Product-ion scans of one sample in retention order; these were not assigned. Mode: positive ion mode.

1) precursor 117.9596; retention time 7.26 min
MZ	Int.
76.933	2
59.073	63
58.065	100

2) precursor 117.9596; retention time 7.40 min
MZ	Int.
59.073	62
58.065	100

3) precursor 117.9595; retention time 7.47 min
MZ	Int.
76.933	2
59.073	62
58.065	100

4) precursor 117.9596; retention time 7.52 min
MZ	Int.
76.933	2
59.073	63
58.065	100

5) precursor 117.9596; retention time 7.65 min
MZ	Int.
59.073	63
58.065	100

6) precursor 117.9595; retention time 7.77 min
MZ	Int.
76.933	2
59.073	62
58.065	100

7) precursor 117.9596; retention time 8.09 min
MZ	Int.
59.073	62
58.065	100

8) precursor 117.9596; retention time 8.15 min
MZ	Int.
59.073	62
58.065	100

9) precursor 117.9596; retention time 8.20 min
MZ	Int.
59.073	63
58.065	100

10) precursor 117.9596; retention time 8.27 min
MZ	Int.
59.073	66
58.065	100

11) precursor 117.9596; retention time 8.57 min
MZ	Int.
76.933	3
59.073	63
58.065	100

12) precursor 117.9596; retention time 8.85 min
MZ	Int.
76.933	2
59.073	63
58.065	100

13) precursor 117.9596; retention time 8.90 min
MZ	Int.
59.073	62
58.065	100

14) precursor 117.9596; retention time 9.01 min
MZ	Int.
76.933	2
59.073	62
58.065	100

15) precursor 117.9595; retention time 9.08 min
MZ	Int.
59.073	62
58.065	100

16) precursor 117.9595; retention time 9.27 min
MZ	Int.
76.933	2
59.073	61
58.065	100

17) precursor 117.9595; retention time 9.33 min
MZ	Int.
76.933	2
59.073	63
58.065	100

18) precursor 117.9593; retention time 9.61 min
MZ	Int.
95.049	3
94.943	2
76.933	4
59.073	65
58.065	100

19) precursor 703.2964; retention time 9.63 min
MZ	Int.
685.297	48
674.269	36
659.273	13
658.274	73
657.266	100
644.257	5
633.266	10
631.250	12
630.243	20
629.235	14
573.219	6
557.213	18
556.205	22
555.196	21
499.203	3
498.198	5
497.190	28
445.193	7

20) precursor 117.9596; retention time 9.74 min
MZ	Int.
76.933	2
59.073	62
58.065	100

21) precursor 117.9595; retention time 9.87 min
MZ	Int.
76.933	2
59.073	63
58.065	100

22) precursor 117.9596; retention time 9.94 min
MZ	Int.
76.933	2
59.073	64
58.065	100

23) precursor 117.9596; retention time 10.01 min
MZ	Int.
59.073	62
58.065	100

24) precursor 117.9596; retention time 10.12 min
MZ	Int.
76.933	3
59.073	64
58.065	100

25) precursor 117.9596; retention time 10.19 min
MZ	Int.
76.933	2
59.073	63
58.065	100

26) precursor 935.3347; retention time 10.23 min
MZ	Int.
773.279	13
741.255	100
723.244	12
713.261	50
697.265	16
695.250	14
685.262	12
667.241	8
585.212	9
370.160	6
307.025	7
188.921	6
104.007	5

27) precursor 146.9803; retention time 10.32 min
MZ	Int.
132.068	3
124.015	2
123.964	6
106.065	2
105.954	12
95.049	2
91.054	4
79.054	8
64.927	100

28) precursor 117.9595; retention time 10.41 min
MZ	Int.
76.933	2
59.073	62
58.065	100

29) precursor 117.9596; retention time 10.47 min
MZ	Int.
76.933	2
59.073	61
58.065	100

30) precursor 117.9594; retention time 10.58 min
MZ	Int.
95.049	5
59.073	64
58.065	100

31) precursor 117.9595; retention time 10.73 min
MZ	Int.
59.073	61
58.065	100

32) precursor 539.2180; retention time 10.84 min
MZ	Int.
359.097	4
331.097	7
219.136	6
219.113	58
201.054	5
152.071	5
150.055	100
135.044	14
102.901	4
96.044	5

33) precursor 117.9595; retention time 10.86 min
MZ	Int.
76.933	2
59.073	62
58.065	100

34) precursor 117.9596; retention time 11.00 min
MZ	Int.
76.933	3
59.073	64
58.065	100

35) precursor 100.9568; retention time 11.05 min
MZ	Int.
60.044	40
59.060	100
58.029	7
55.054	4

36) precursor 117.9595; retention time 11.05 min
MZ	Int.
95.049	3
76.933	3
59.073	60
58.065	100

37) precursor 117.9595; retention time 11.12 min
MZ	Int.
76.933	3
59.073	62
58.065	100

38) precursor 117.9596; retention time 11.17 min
MZ	Int.
76.933	2
59.073	65
58.065	100

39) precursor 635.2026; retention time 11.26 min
MZ	Int.
410.197	31
374.989	80
356.979	20
338.968	41
335.261	10
314.968	100
313.094	10
300.952	32
282.943	20
275.007	12
272.958	24
264.931	24
235.011	25
232.995	15
208.996	18
205.001	14
200.969	23
166.985	18

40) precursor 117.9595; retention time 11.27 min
MZ	Int.
95.049	3
76.933	2
59.073	63
58.065	100

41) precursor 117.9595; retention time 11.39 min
MZ	Int.
95.049	2
76.933	3
59.073	63
58.065	100

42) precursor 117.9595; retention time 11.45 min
MZ	Int.
76.933	2
59.073	62
58.065	100

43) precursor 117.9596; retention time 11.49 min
MZ	Int.
95.049	2
76.933	2
59.073	64
58.065	100

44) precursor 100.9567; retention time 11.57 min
MZ	Int.
60.044	35
59.060	100
59.032	4
50.974	3

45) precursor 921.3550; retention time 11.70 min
MZ	Int.
921.358	3
889.326	8
861.329	5
759.299	34
741.285	4
731.302	4
727.274	100
709.264	7
700.288	6
699.279	39
683.285	12
681.268	7
671.283	7
653.267	4
610.255	7
591.256	4
531.238	6
492.251	4

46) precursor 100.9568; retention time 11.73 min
MZ	Int.
60.044	26
59.060	100
58.029	5

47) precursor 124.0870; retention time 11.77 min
MZ	Int.
124.087	100
101.091	5
96.045	7
83.061	19
80.050	7
55.054	6

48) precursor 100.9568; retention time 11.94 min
MZ	Int.
60.045	27
59.061	100
58.029	4
55.054	4

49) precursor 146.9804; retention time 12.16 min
MZ	Int.
123.965	7
105.954	13
79.054	4
64.927	100

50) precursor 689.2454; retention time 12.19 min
MZ	Int.
643.244	17
602.238	100
586.241	12
585.236	56
574.242	13
558.248	26
557.238	11
540.196	17
539.192	20
530.252	11
512.203	7
502.189	9
501.178	46
483.167	7
473.183	24
457.189	7
429.194	36
400.152	7

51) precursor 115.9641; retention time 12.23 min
MZ	Int.
95.049	3
76.933	3
59.073	64
58.065	100

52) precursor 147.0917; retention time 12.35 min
MZ	Int.
147.092	13
123.964	6
105.954	13
79.054	4
64.927	100

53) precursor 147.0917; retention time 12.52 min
MZ	Int.
147.092	11
123.964	6
105.953	13
79.054	3
64.927	100

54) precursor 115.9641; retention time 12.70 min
MZ	Int.
95.049	3
76.933	4
59.073	60
58.065	100

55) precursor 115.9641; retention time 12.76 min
MZ	Int.
95.049	3
76.933	3
59.073	61
58.065	100

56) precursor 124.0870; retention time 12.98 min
MZ	Int.
124.088	100
106.880	4
96.044	6
83.061	22
80.049	6

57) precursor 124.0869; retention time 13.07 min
MZ	Int.
124.087	100
96.044	4
83.061	24
81.070	8
79.054	5

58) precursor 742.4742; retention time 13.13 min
MZ	Int.
335.264	100
308.300	23
285.175	30
211.136	71
193.125	71
175.115	21
157.103	16
147.119	26
133.103	16
121.103	25
119.087	17
109.103	26
107.087	20
105.071	16
95.087	49
95.050	17
93.071	17
83.087	31

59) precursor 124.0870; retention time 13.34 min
MZ	Int.
124.088	100
96.045	5
83.061	24
82.066	5
79.054	4

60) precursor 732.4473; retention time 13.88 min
MZ	Int.
329.191	4
269.158	6
251.148	9
225.131	17
184.076	9
177.115	5
165.094	7
147.082	3
133.088	29
131.087	3
121.066	11
105.071	100
89.061	63
87.045	10

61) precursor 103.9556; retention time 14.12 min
MZ	Int.
62.929	100
60.081	51
58.977	6
58.065	40

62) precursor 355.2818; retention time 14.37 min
MZ	Int.
355.285	100
308.903	19
290.890	6
218.870	5
218.020	4
214.875	15
173.078	7
154.124	6
135.045	10
115.965	4
100.076	5

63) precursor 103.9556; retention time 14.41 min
MZ	Int.
62.929	100
60.081	64
58.065	42

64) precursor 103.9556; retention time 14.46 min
MZ	Int.
62.929	100
60.081	57
58.065	36

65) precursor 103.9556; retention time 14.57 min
MZ	Int.
63.010	6
62.929	100
60.081	64
58.065	30

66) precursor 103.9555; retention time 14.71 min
MZ	Int.
87.890	5
62.929	100
60.081	64
58.065	35

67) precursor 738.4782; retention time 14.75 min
MZ	Int.
541.398	39
335.263	100
281.180	35
207.141	34
189.130	16
171.119	39
161.135	23
147.119	53
145.103	16
133.103	20
121.103	22
119.087	16
109.103	17
107.087	26
105.071	27
95.087	40
93.071	64
91.055	23

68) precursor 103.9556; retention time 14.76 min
MZ	Int.
90.103	5
62.929	100
60.081	74
58.065	42

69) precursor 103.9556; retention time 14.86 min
MZ	Int.
63.010	5
62.929	100
60.081	76
58.065	47

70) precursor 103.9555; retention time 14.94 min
MZ	Int.
62.929	100
60.081	78
58.065	37

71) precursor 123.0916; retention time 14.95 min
MZ	Int.
123.091	100
108.076	2
108.068	2
107.069	1
106.064	1
95.049	2
82.065	31
81.070	6
80.057	5
80.049	4
79.054	5
67.054	3
67.041	5
65.038	2
55.054	6
53.038	2

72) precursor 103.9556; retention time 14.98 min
MZ	Int.
62.929	100
60.081	80
58.065	39

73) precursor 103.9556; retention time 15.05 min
MZ	Int.
62.929	100
60.081	83
58.990	5
58.065	40

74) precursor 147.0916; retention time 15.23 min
MZ	Int.
147.092	10
123.965	6
105.954	12
79.054	3
64.927	100

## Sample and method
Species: Piper
Mass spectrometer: Orbitrap ID-X
Preparation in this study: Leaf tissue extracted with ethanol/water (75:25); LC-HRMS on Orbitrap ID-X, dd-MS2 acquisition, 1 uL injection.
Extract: ethanol/water 75:25
Material: leaf
Method: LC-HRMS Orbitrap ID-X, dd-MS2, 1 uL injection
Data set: Piper Plants LC-HRMS Screening
Tags: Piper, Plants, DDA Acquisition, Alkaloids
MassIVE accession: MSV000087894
